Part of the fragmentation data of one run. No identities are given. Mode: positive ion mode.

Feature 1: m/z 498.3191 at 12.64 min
m/e	relative abundance
89.059	92
113.128	29
133.080	37
133.096	29
165.090	60
171.062	30
177.110	82
188.103	46
216.932	28
226.121	33
226.950	36
236.086	30
243.118	66
260.114	34
265.159	31
271.151	31
277.163	41
305.200	40
323.719	33
345.754	32
430.769	40
431.260	55
433.245	72
433.735	52
453.293	29
482.272	37
487.326	31
487.834	45
489.300	84
489.805	34
494.320	80
495.202	40
495.319	999
495.838	51
496.276	47
496.319	296

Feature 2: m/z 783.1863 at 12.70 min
m/e	relative abundance
167.053	36
223.063	34
224.063	36
225.045	50
226.044	38
227.040	31
267.998	32
285.008	33
286.012	43
287.005	54
299.061	107
300.060	39
301.056	91
302.059	33
355.067	73
356.071	54
357.066	59
358.065	36
359.039	30
360.032	55
361.024	27
362.024	38
371.097	38
372.102	79
373.099	81
374.093	70
375.094	41
430.086	25
432.089	41
446.113	41
447.114	54
448.116	39
713.448	32
780.502	29
781.188	999
783.188	480

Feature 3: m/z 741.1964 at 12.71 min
m/e	relative abundance
133.081	81
149.046	130
167.053	343
167.124	71
168.047	64
169.052	86
209.008	95
225.041	198
227.036	70
239.094	262
241.086	93
266.999	147
281.048	112
282.053	79
283.032	194
299.060	999
300.062	363
301.054	253
342.997	93
344.975	203
355.069	211
357.060	108
359.022	359
362.995	66
369.117	82
415.033	213
429.084	416
430.078	92
431.112	77
432.087	73
503.108	270
504.109	361
505.106	172
669.417	73
670.431	71
737.485	123

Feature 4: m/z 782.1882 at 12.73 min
m/e	relative abundance
207.030	62
209.015	75
223.062	99
224.065	155
225.040	228
225.059	138
226.041	176
227.036	134
283.045	61
285.008	155
286.009	167
287.003	103
299.061	458
300.062	151
301.059	186
355.066	121
356.066	217
357.062	189
358.065	90
359.027	203
361.022	87
371.100	204
372.096	225
373.097	231
374.101	155
429.079	76
445.124	110
446.117	131
447.116	213
448.122	147
505.112	67
713.438	129
713.493	60
714.449	116
780.506	138
782.191	999

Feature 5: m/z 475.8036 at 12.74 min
m/e	relative abundance
89.055	642
113.134	294
121.062	555
133.085	547
159.104	222
165.087	341
166.087	301
177.113	745
185.076	365
190.889	285
191.103	254
209.116	373
232.128	420
233.189	484
274.182	254
277.211	278
278.223	301
305.183	238
306.255	262
309.188	230
331.168	373
375.206	254
408.749	999
411.231	531
411.728	531
451.233	254
459.279	920
460.547	254
463.261	476
464.811	809
467.294	738
467.784	635
473.250	270
473.340	555
475.805	587

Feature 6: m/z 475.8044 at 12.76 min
m/e	relative abundance
89.059	957
113.133	298
121.063	298
133.084	553
135.113	287
136.102	340
159.112	372
165.088	372
177.112	308
188.101	946
221.137	638
225.124	361
233.164	298
247.068	319
254.149	361
276.161	468
304.190	298
321.243	298
326.180	372
361.209	468
363.173	446
374.097	298
380.711	436
411.228	999
412.734	361
419.220	425
419.250	351
459.276	999
460.300	489
464.253	404
464.804	330
465.318	383
467.296	563
467.801	319
473.334	361
473.819	308

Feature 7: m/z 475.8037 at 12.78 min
m/e	relative abundance
89.062	661
92.056	195
126.098	169
131.067	162
133.083	999
135.082	162
216.092	214
232.127	240
233.189	292
277.214	298
282.183	240
310.094	169
310.188	169
316.204	201
326.194	285
363.178	195
397.230	162
405.847	195
408.743	260
408.939	227
409.255	545
411.229	967
411.731	195
412.238	162
459.281	765
467.792	435
473.828	467

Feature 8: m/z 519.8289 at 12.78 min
m/e	relative abundance
114.133	353
121.067	294
133.087	482
146.059	329
147.080	681
163.071	317
165.081	329
166.089	376
177.107	529
190.901	423
199.096	376
207.132	294
209.125	353
221.138	576
232.127	681
236.985	317
243.153	306
254.138	999
260.162	294
324.724	411
326.705	400
339.720	376
358.807	353
364.194	341
404.240	435
452.775	917
453.282	353
455.251	306
464.754	317
500.844	306
501.340	329
503.305	364
508.839	858
509.336	494
511.337	341
517.356	694

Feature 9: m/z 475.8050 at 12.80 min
m/e	relative abundance
89.060	597
118.970	185
133.085	999
144.065	164
149.100	190
165.085	201
177.110	565
188.100	349
191.893	153
203.111	174
206.883	211
210.116	333
211.122	190
221.138	164
243.150	164
252.167	222
254.142	233
261.090	153
315.723	169
410.243	174
411.228	518
411.725	428
441.232	206
451.238	153
457.310	222
459.229	180
459.279	919
460.255	185
467.290	291
467.796	264
468.294	180
473.315	169
473.767	159
475.805	539

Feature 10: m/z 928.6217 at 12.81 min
m/e	relative abundance
89.052	49
89.065	78
133.084	248
148.085	68
165.089	195
177.107	80
191.109	85
209.125	68
219.121	53
233.185	176
271.158	57
277.220	182
299.060	68
303.230	78
355.247	57
361.024	57
419.214	57
445.117	104
511.191	59
519.132	59
570.937	66
579.332	51
652.559	51
676.690	55
728.460	61
757.399	95
757.471	709
758.297	66
758.468	517
760.461	53
785.791	55
801.527	59
802.501	53
911.484	57
926.675	55
928.622	999

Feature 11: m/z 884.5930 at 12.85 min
m/e	relative abundance
87.045	75
119.049	28
121.061	27
165.094	28
175.095	39
177.113	53
194.125	40
221.126	24
223.153	33
227.115	36
233.188	113
234.188	62
235.188	25
239.095	33
271.147	27
277.217	185
287.144	31
303.136	37
382.756	25
397.197	28
412.270	27
463.248	31
479.250	25
541.371	29
670.396	28
711.769	27
713.439	375
713.520	34
714.449	160
715.448	42
723.301	26
742.460	26
867.526	48
867.572	77
868.591	33
884.595	999

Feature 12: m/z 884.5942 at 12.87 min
m/e	relative abundance
89.059	206
121.064	31
123.084	31
133.084	45
137.057	31
147.081	52
155.067	34
165.094	31
177.114	39
191.102	39
221.136	36
227.125	33
233.189	148
234.192	86
235.051	33
277.215	195
278.212	36
279.224	39
305.119	30
377.189	30
397.741	35
581.367	39
609.340	42
664.468	32
669.424	57
713.440	445
714.454	221
715.457	46
716.448	42
755.426	32
867.574	130
867.664	32
868.564	45
868.591	52
882.632	33
884.596	999

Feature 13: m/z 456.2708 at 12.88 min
m/e	relative abundance
121.063	86
122.064	101
133.091	82
147.084	86
162.021	113
165.087	78
166.090	175
173.076	82
175.098	86
188.099	78
190.874	93
209.118	89
215.036	78
260.109	93
277.229	237
286.813	97
303.235	128
319.957	93
335.868	117
362.199	136
367.202	109
389.214	187
391.020	113
440.186	74
445.275	109
445.783	97
451.228	140
454.215	86
456.272	999

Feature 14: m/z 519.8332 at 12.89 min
m/e	relative abundance
89.059	999
90.976	218
102.068	199
121.065	470
133.085	807
147.071	258
177.116	748
186.951	179
190.898	331
210.113	364
217.127	225
233.188	298
254.142	284
271.108	192
276.154	324
277.213	437
295.688	192
323.726	377
332.207	185
344.926	192
346.760	179
349.179	337
390.268	192
392.747	179
409.256	192
453.772	179
455.246	370
455.768	265
503.307	562
508.833	562
509.344	318
511.331	344
511.820	556
517.295	218
517.359	562
517.857	324

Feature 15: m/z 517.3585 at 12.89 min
m/e	relative abundance
89.059	283
90.977	193
121.063	205
133.088	999
147.077	130
149.093	134
165.088	208
167.110	228
177.108	492
178.117	177
183.105	130
189.012	150
191.105	201
199.122	126
210.115	197
232.128	413
233.190	252
241.078	122
268.836	126
277.185	181
277.217	252
298.165	122
321.240	216
368.296	130
403.232	448
452.770	181
453.285	201
456.269	130
471.339	197
508.843	279
509.339	319
509.821	134
510.849	134
511.318	130
515.358	704
517.361	417

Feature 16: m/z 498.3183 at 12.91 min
m/e	relative abundance
89.059	76
113.130	29
121.066	39
133.087	27
162.910	35
166.089	29
177.112	46
188.100	42
210.105	22
221.140	24
253.146	23
255.149	24
271.147	21
282.186	25
284.813	24
309.198	30
324.231	23
407.199	28
430.765	30
431.265	35
433.245	35
433.741	28
434.238	25
437.229	24
486.837	22
487.332	61
489.323	29
489.808	66
490.309	56
494.314	47
495.265	63
495.320	999
495.854	45
496.322	186
496.373	41
498.317	48

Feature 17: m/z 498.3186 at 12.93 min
m/e	relative abundance
87.043	62
89.057	67
102.069	23
113.127	27
130.093	25
133.085	133
158.970	24
165.092	35
175.096	28
188.100	24
209.117	37
233.187	37
265.160	24
277.180	33
277.216	62
284.814	50
302.226	29
321.243	28
323.734	32
411.225	28
428.229	23
428.301	23
431.263	25
433.237	44
478.355	24
486.820	32
487.326	45
490.302	39
493.309	46
494.315	84
495.235	72
495.320	999
496.271	30
496.323	476
496.818	27
498.317	77

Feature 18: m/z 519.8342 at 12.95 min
m/e	relative abundance
89.058	804
91.047	174
113.137	228
121.062	463
124.081	188
147.079	335
149.088	248
155.099	221
164.077	235
165.089	208
166.085	221
175.095	309
177.115	302
190.895	369
207.033	181
232.109	309
233.188	429
243.149	228
277.217	516
283.181	261
290.833	369
304.195	369
327.202	221
348.715	215
353.215	241
354.993	248
393.206	181
450.248	241
452.778	315
453.776	436
455.262	268
460.302	215
503.306	999
516.367	335
517.355	798
518.329	208

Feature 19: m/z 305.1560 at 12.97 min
m/e	relative abundance
107.964	26
129.987	25
142.091	40
262.983	18
280.971	26
303.137	55
303.284	22
305.156	999

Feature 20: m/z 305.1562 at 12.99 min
m/e	relative abundance
113.060	29
164.905	26
184.887	30
238.045	35
303.105	24
303.139	101
305.156	999

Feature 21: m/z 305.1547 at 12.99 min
m/e	relative abundance
80.949	9
204.117	23
216.962	14
222.979	15
226.080	16
238.912	18
286.071	13
303.136	113
303.211	19
305.155	999

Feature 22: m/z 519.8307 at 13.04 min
m/e	relative abundance
89.056	529
103.051	228
133.087	632
157.068	228
175.096	287
177.012	242
177.108	404
188.098	448
190.901	610
210.109	198
216.911	220
237.993	279
254.147	206
277.215	250
278.215	272
320.680	353
333.193	198
348.718	272
365.283	220
438.256	228
454.275	242
455.250	338
456.264	220
473.271	213
474.530	213
489.807	206
503.306	514
506.306	206
508.829	242
511.308	397
511.808	698
512.330	228
512.812	206
516.296	206
517.353	823
519.837	999

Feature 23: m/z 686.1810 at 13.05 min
m/e	relative abundance
167.051	66
191.002	85
207.031	81
209.012	104
223.063	739
224.061	293
225.043	861
226.041	145
227.023	107
266.995	153
281.048	135
283.030	187
284.029	70
285.009	364
286.008	90
287.006	100
297.082	432
298.078	133
299.060	999
300.061	322
301.056	169
355.069	767
356.067	262
357.069	155
359.025	205
371.099	687
372.099	429
373.090	215
374.083	100
375.073	69
429.084	214
430.087	76
431.089	69
445.114	80
683.400	123
686.183	434

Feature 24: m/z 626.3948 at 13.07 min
m/e	relative abundance
149.044	30
155.067	23
199.093	40
207.031	42
209.010	24
223.062	197
224.064	49
225.041	254
226.043	38
227.044	26
239.092	27
266.998	47
281.051	53
283.029	55
285.009	167
286.009	30
297.081	59
299.061	284
300.059	88
301.058	50
355.067	229
356.070	88
357.067	50
359.026	63
360.025	51
371.100	366
372.098	109
373.097	74
374.094	22
429.089	40
445.117	84
446.120	67
447.116	24
553.295	36
623.448	26
626.395	999

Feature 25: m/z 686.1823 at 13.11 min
m/e	relative abundance
207.030	72
209.011	63
223.063	519
224.063	139
225.042	707
226.044	135
227.019	80
227.039	94
265.016	44
266.995	53
267.999	51
281.051	117
283.033	85
285.009	364
286.008	138
287.001	41
297.084	261
298.085	100
299.061	999
300.061	193
301.058	102
355.070	636
356.071	238
357.070	165
358.066	48
359.028	109
361.026	57
371.102	742
372.101	242
373.094	137
374.094	63
429.091	192
430.092	71
683.403	73
684.397	49
686.177	120

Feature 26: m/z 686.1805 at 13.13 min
m/e	relative abundance
167.055	81
207.031	117
208.028	62
209.012	52
223.061	769
224.060	189
225.043	868
226.041	197
227.040	126
265.013	63
266.997	204
267.998	54
268.994	59
281.051	159
283.031	218
285.011	260
297.081	342
298.082	128
299.061	999
300.059	276
301.060	216
355.068	946
356.069	465
357.064	218
359.026	224
371.100	659
372.098	200
373.097	116
374.088	61
375.076	53
429.091	221
430.094	59
431.083	127
683.396	152
684.397	121
686.188	128

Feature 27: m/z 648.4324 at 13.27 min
m/e	relative abundance
89.058	117
131.073	105
133.094	117
145.069	94
147.087	105
149.095	121
167.104	133
175.052	129
177.110	199
210.124	101
211.136	101
223.053	137
233.189	347
239.149	94
247.055	105
251.140	98
265.023	90
277.218	117
278.218	125
284.177	101
299.061	203
300.055	117
301.072	90
310.987	90
311.199	117
322.241	101
337.245	113
371.116	195
423.267	117
459.997	94
503.076	109
565.057	105
581.370	168
582.363	125
646.416	101
648.437	999

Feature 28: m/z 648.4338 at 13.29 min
m/e	relative abundance
107.079	77
121.064	71
133.064	77
133.085	283
147.078	80
150.062	87
165.094	151
175.100	87
177.105	170
209.110	112
226.944	84
233.162	96
233.196	173
248.158	112
255.147	122
266.170	74
267.182	112
276.918	96
277.196	138
278.208	87
286.163	80
323.111	84
359.030	74
361.239	74
363.246	106
366.953	77
500.293	109
544.315	96
566.345	84
581.370	337
582.370	122
585.363	106
616.633	96
632.421	90
645.377	228
648.437	999

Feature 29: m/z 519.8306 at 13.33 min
m/e	relative abundance
89.059	699
93.069	269
133.085	369
136.130	223
161.114	238
177.115	315
209.124	300
221.130	277
234.192	254
239.147	223
243.156	246
267.172	230
270.154	230
277.219	561
278.209	338
282.185	230
290.820	284
298.168	353
308.834	230
309.192	323
349.200	254
360.212	238
389.760	277
427.305	238
449.278	330
451.229	284
452.231	230
455.763	338
503.297	469
508.833	492
509.350	269
511.320	323
517.352	830
517.433	246
517.841	361
519.825	999

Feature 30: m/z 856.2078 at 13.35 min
m/e	relative abundance
149.046	202
167.056	138
223.062	207
225.044	620
226.041	212
227.037	163
266.999	153
268.987	136
283.034	114
285.007	235
286.012	238
287.006	346
297.082	139
299.061	603
300.061	346
301.058	443
302.061	118
355.072	548
356.069	376
357.069	468
358.069	166
359.028	373
361.026	289
371.100	705
372.099	272
373.100	521
374.096	223
375.096	113
429.088	123
431.087	149
432.091	104
445.116	227
446.122	219
447.119	309
448.120	176
856.205	999

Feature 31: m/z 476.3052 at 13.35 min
m/e	relative abundance
83.090	182
89.058	999
121.063	540
133.085	668
134.089	169
144.077	493
150.074	236
165.094	398
166.089	324
191.103	223
208.136	196
210.116	263
232.125	446
233.179	250
254.145	196
262.108	162
278.217	229
311.141	162
314.665	182
348.212	162
407.208	419
408.197	304
411.228	311
411.731	493
420.724	189
439.239	162
459.285	695
467.289	250
467.800	182
468.272	162
468.328	358

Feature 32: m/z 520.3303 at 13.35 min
m/e	relative abundance
80.055	343
89.062	676
91.054	313
121.068	313
124.084	304
133.084	940
163.099	264
164.102	255
165.094	421
167.045	274
173.081	294
177.110	372
178.116	421
188.103	294
218.077	274
232.127	735
233.186	323
254.140	284
278.211	411
301.130	411
321.240	284
323.737	382
326.194	274
384.210	304
396.002	274
437.000	274
453.263	343
453.785	294
459.272	284
478.275	372
501.341	284
503.312	999
508.813	264
517.341	264
517.835	401
520.323	685

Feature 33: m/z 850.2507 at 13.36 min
m/e	relative abundance
149.044	97
223.062	249
225.042	534
226.040	111
266.998	122
267.999	77
281.051	105
283.031	179
285.010	430
287.005	88
297.084	213
299.061	837
300.059	174
301.056	93
341.013	88
355.070	910
356.071	344
357.067	151
359.025	424
360.027	128
371.099	999
372.100	305
373.100	240
374.081	77
415.031	73
429.084	105
445.117	281
446.121	198
447.114	97
503.104	100
577.135	79
713.449	109
714.439	77
846.531	873
847.525	338
848.535	84

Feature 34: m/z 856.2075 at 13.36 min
m/e	relative abundance
223.063	248
224.064	239
225.042	810
226.046	267
227.030	147
267.001	164
268.005	136
268.991	190
281.050	171
285.012	232
287.003	180
297.083	199
299.064	423
300.061	470
301.057	557
302.052	164
303.020	171
355.070	452
356.072	622
357.066	643
359.025	332
360.035	178
371.096	363
372.104	554
373.100	571
374.102	246
375.078	150
430.093	171
431.091	306
432.085	133
445.119	220
446.119	246
447.115	278
448.120	232
713.449	276
856.204	999

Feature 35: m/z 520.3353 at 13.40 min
m/e	relative abundance
87.044	463
89.061	576
113.134	199
133.084	999
144.079	238
147.076	172
165.093	337
166.088	172
177.112	430
179.170	192
190.904	298
199.124	404
210.078	199
210.109	225
221.142	225
225.057	165
232.181	179
277.209	503
290.827	165
291.826	205
349.183	172
372.230	199
451.236	278
453.276	337
455.773	397
500.823	192
501.333	251
503.301	589
507.182	265
509.845	185
511.302	251
511.815	430
511.877	232
517.355	529
518.394	225
520.342	734

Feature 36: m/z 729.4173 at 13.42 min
m/e	relative abundance
97.102	20
166.086	24
184.889	19
204.054	22
209.008	31
225.045	72
226.043	27
239.091	20
250.182	22
267.025	26
299.064	56
359.026	33
359.769	23
366.395	22
371.078	25
371.104	55
379.300	23
391.186	20
429.089	59
430.073	50
443.231	30
445.120	23
446.127	21
478.288	22
543.328	19
558.282	26
625.405	25
651.130	19
669.415	129
670.433	27
699.653	21
725.484	20
726.155	32
726.518	27
727.430	97
729.417	999

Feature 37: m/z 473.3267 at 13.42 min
m/e	relative abundance
89.058	481
113.132	148
122.067	148
124.080	142
133.085	993
155.100	154
177.112	635
201.085	173
209.120	234
210.125	364
211.133	148
225.219	185
227.114	142
233.181	302
254.141	296
270.138	166
285.813	160
298.186	204
345.744	142
359.202	999
377.236	247
407.194	166
411.225	370
451.229	308
459.278	234
464.796	160
467.287	290
467.807	154
468.787	166
471.320	462

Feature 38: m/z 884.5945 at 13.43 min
m/e	relative abundance
89.059	140
121.064	48
131.071	44
133.085	120
147.081	34
157.080	29
164.079	25
177.104	48
219.124	25
233.190	88
234.186	28
240.148	25
246.105	33
258.742	29
260.126	39
277.216	88
287.153	48
312.292	29
313.155	37
375.183	25
485.273	24
497.356	29
544.342	26
669.412	57
713.442	500
714.449	184
715.437	48
716.445	26
757.462	48
775.446	30
801.499	57
817.494	29
867.559	62
868.598	34
882.614	24
884.594	999

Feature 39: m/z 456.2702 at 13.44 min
m/e	relative abundance
113.125	41
166.085	60
171.070	56
175.106	52
181.044	56
188.103	60
210.112	46
233.194	87
289.088	56
326.205	48
363.148	46
373.359	48
389.215	97
389.722	46
407.212	43
428.240	46
430.899	60
432.909	48
445.281	66
445.793	58
450.871	77
453.202	54
453.233	46
453.269	50
453.793	52
454.233	46
456.265	999

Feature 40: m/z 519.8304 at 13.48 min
m/e	relative abundance
89.061	607
133.087	268
165.092	366
166.086	242
177.112	496
179.107	202
188.094	209
190.898	209
199.103	215
208.913	340
209.118	294
221.130	222
221.148	202
233.192	464
276.157	229
277.220	450
283.172	215
288.179	215
316.193	392
326.203	340
346.734	202
364.151	215
390.262	215
412.283	209
431.755	300
452.773	444
455.248	418
455.757	346
456.747	202
486.836	229
503.300	999
511.827	274
516.349	268
517.354	411
517.853	215
519.831	679

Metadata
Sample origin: Citrus sinensis
MS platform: maXis 4G
Sample: material: leaf; extract: ethanol (100%)
Study: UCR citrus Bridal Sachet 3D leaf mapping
